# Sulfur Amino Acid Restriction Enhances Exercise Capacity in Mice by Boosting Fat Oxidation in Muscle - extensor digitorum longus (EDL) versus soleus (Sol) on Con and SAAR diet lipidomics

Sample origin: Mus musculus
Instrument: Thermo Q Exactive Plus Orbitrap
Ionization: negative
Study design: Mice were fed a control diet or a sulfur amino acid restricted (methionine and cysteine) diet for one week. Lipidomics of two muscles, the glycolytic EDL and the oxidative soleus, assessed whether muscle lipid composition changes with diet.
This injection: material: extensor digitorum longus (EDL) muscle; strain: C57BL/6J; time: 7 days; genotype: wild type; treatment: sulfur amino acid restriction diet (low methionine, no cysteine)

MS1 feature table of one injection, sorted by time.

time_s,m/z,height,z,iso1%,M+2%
399,401.219,6.7e5,-,-,-
399,702.319,6.5e5,-,-,-
399,573.291,6.5e5,-,-,-
399,668.086,6.5e5,-,-,-
399,559.276,6.3e5,-,-,-
399,691.356,6.2e5,-,-,-
399,441.250,6.0e5,-,-,-
399,975.502,5.9e5,-,-,-
399,503.287,5.8e5,-,-,-
399,767.370,5.6e5,-,-,-
399,473.276,5.6e5,-,-,-
399,421.245,5.6e5,-,-,-
399,761.397,5.3e5,-,-,-
399,529.301,5.0e5,-,-,-
399,575.272,4.8e5,-,-,-
399,577.323,4.7e5,-,-,-
399,429.250,4.7e5,-,-,-
399,385.224,4.7e5,-,-,-
399,686.326,4.5e5,-,-,-
399,669.292,4.2e5,-,-,-
399,293.140,4.1e5,-,-,-
399,566.246,4.1e5,-,-,-
399,717.348,4.0e5,-,-,-
399,499.255,4.0e5,-,-,-
399,501.234,3.6e5,-,-,-
399,809.379,3.5e5,-,-,-
399,839.428,3.4e5,-,-,-
399,243.124,3.2e5,-,-,-
400,628.283,1.0e6,1,37,-
400,755.407,9.0e5,-,-,-
400,445.245,8.4e5,-,-,-
400,457.245,8.2e5,-,-,-
400,545.260,8.1e5,-,-,-
400,619.296,8.0e5,-,-,-
400,357.192,7.8e5,-,-,-
400,609.312,7.7e5,-,-,-
400,879.397,7.7e5,-,-,-
400,399.239,7.3e5,-,-,-
400,355.213,7.3e5,-,-,-
400,677.340,7.0e5,-,-,-
400,363.182,6.9e5,-,-,-
400,495.281,6.4e5,-,-,-
400,547.311,6.3e5,-,-,-
400,561.256,6.1e5,-,-,-
400,587.306,5.9e5,-,-,-
400,617.317,5.8e5,-,-,-
400,443.266,5.8e5,-,-,-
400,485.276,5.5e5,-,-,-
400,665.375,5.4e5,-,-,-
400,437.195,5.3e5,-,-,-
400,653.299,5.3e5,-,-,-
400,649.308,5.3e5,-,-,-
400,383.208,5.0e5,-,-,-
400,313.166,4.9e5,-,-,-
400,727.335,4.4e5,-,-,-
400,469.245,4.3e5,-,-,-
400,485.240,4.2e5,-,-,-
400,531.317,4.2e5,-,-,-
400,387.204,3.9e5,-,-,-
400,333.171,3.8e5,-,-,-
400,829.403,3.7e5,-,-,-
401,901.465,1.1e6,1,53,-
401,649.345,9.7e5,-,-,-
401,603.301,8.4e5,-,-,-
401,265.181,8.2e5,-,-,-
401,367.213,7.9e5,-,-,-
401,529.264,7.9e5,-,-,-
401,517.302,7.8e5,-,-,-
401,525.212,7.4e5,-,-,-
401,751.376,7.4e5,-,-,-
401,365.197,7.1e5,-,-,-
401,301.166,7.1e5,-,-,-
401,699.337,6.8e5,-,-,-
401,612.289,6.6e5,-,-,-
401,721.365,6.6e5,-,-,-
401,693.334,6.6e5,-,-,-
401,825.412,6.5e5,-,-,-
401,523.233,6.4e5,-,-,-
401,643.311,6.3e5,-,-,-
401,505.230,6.2e5,-,-,-
401,809.418,6.0e5,-,-,-
401,707.350,5.6e5,-,-,-
401,885.471,5.6e5,-,-,-
401,647.365,5.6e5,-,-,-
401,639.283,5.5e5,-,-,-
401,399.203,5.2e5,-,-,-
401,705.371,5.1e5,-,-,-
401,465.190,4.9e5,-,-,-
401,309.135,4.9e5,-,-,-
401,455.229,4.8e5,-,-,-
401,594.280,4.8e5,-,-,-
401,899.449,4.7e5,-,-,-
401,771.360,4.7e5,-,-,-
401,603.338,4.7e5,-,-,-
401,379.177,4.6e5,-,-,-
401,595.254,4.6e5,-,-,-
401,700.304,4.2e5,-,-,-
401,571.273,4.1e5,-,-,-
401,723.345,4.1e5,-,-,-
401,439.234,3.9e5,-,-,-
